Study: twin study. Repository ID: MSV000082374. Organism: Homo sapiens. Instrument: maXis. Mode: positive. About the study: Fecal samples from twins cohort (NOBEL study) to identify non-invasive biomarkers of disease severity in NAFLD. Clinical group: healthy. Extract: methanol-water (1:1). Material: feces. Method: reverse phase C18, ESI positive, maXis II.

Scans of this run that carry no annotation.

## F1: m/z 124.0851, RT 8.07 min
strong (>30%): 124.0855
medium (5-30%): 82.0508 83.0548

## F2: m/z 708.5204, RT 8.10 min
strong (>30%): 355.2625 430.2947
medium (5-30%): 145.0977 309.2601 337.2518 356.2664 412.2845 431.2971 634.4914 708.5219

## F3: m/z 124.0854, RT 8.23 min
strong (>30%): 124.0850
medium (5-30%): 123.0871 124.0373
weak (<5%): 123.1175 123.9665

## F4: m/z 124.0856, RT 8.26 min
strong (>30%): 124.0853
medium (5-30%): 83.0586
weak (<5%): 84.0614

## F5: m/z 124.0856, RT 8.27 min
strong (>30%): 124.0856
weak (<5%): 83.0585 98.0090 107.0608

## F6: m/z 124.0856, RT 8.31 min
strong (>30%): 124.0856
medium (5-30%): 83.0571

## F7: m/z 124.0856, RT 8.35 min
strong (>30%): 124.0852
medium (5-30%): 84.0405
weak (<5%): 107.0621

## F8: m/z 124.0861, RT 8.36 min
strong (>30%): 124.0876
medium (5-30%): 83.0604
weak (<5%): 84.0426 108.0756

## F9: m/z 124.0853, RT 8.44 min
strong (>30%): 124.0851
medium (5-30%): 84.0372
weak (<5%): 107.0601

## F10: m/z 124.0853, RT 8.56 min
strong (>30%): 124.0859
medium (5-30%): 123.0930
weak (<5%): 123.9738

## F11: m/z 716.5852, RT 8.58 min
strong (>30%): 416.3169
medium (5-30%): 135.1159 283.2611 323.2752 341.2840 417.3213
weak (<5%): 76.0383 215.1843 342.2860 418.3177

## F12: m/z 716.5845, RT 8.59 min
strong (>30%): 416.3164
medium (5-30%): 283.2603 341.2846 342.2880 417.3205
weak (<5%): 147.1186 159.1152 265.2520 323.2754 418.3206

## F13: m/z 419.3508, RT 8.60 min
strong (>30%): 153.0533 419.3546
medium (5-30%): 125.0570 141.0522 154.0589
weak (<5%): 99.0405 166.0989 187.1181 191.0694 332.0994

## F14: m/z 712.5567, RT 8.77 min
strong (>30%): 414.3032
medium (5-30%): 339.2705 415.3069
weak (<5%): 158.0806 159.1176 161.1325 215.1821 321.2592 416.3087 432.3141

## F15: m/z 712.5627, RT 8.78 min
strong (>30%): 414.3057
medium (5-30%): 321.2619 339.2732 415.3083
weak (<5%): 158.0833 161.1359 215.1807 229.1598 340.2722 416.3069

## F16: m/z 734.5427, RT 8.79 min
strong (>30%): 734.5430
medium (5-30%): 454.3023
weak (<5%): 174.1376 229.1608 259.1357 415.3181 436.2789 455.2949 660.5209 716.5367

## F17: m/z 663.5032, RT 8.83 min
strong (>30%): 663.5023
medium (5-30%): 334.2399 421.2693 576.4653
weak (<5%): 391.2618 403.2765 422.2739 474.1469 577.4681 578.4894

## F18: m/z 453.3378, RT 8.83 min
strong (>30%): 187.0390 453.3396
medium (5-30%): 188.0409
weak (<5%): 111.0441 313.2736 421.2600 450.8411 451.1971

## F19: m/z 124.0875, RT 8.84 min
strong (>30%): 124.0863
weak (<5%): 107.0618

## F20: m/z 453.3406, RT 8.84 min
strong (>30%): 187.0388 453.3415
medium (5-30%): 188.0413
weak (<5%): 205.0471

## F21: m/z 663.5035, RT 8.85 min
strong (>30%): 663.5015
medium (5-30%): 334.2388 421.2721 422.2816 576.4686 645.4790
weak (<5%): 128.0349 403.2666 530.4716 577.4752

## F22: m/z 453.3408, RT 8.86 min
strong (>30%): 187.0385 453.3400
medium (5-30%): 188.0410 205.0470

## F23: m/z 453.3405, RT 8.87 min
strong (>30%): 187.0383 453.3403
medium (5-30%): 188.0413
weak (<5%): 205.0435

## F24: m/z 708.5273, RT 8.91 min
strong (>30%): 708.5257
medium (5-30%): 309.2606 337.2577 355.2713 430.3021 431.3087 452.2823
weak (<5%): 131.0868 199.1530 453.2899

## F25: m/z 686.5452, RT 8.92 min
strong (>30%): 309.2627 355.2673 430.2999
medium (5-30%): 145.1015 310.2649 337.2560 356.2687 412.2887 431.3044 686.5508

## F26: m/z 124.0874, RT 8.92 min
strong (>30%): 124.0877
weak (<5%): 83.0565 108.0836

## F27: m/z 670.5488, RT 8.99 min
strong (>30%): 414.3049
medium (5-30%): 215.1816 321.2625 339.2713 415.3089
weak (<5%): 149.1368 158.0824 187.1517 201.1626 416.3152

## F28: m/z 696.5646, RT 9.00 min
strong (>30%): 414.3043
medium (5-30%): 158.0818 173.1346 187.1493 201.1639 215.1828 243.1754 321.2613 339.2702 415.3089

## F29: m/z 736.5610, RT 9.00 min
strong (>30%): 734.5482 736.5583
medium (5-30%): 436.2854 437.2983 733.5239
weak (<5%): 143.0882 415.3084 452.2803 476.2641 719.5336

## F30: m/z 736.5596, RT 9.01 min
strong (>30%): 734.5435 736.5589
medium (5-30%): 436.2861 452.2898 718.5562 733.5170
weak (<5%): 149.0923 436.2188 464.3116 715.5053
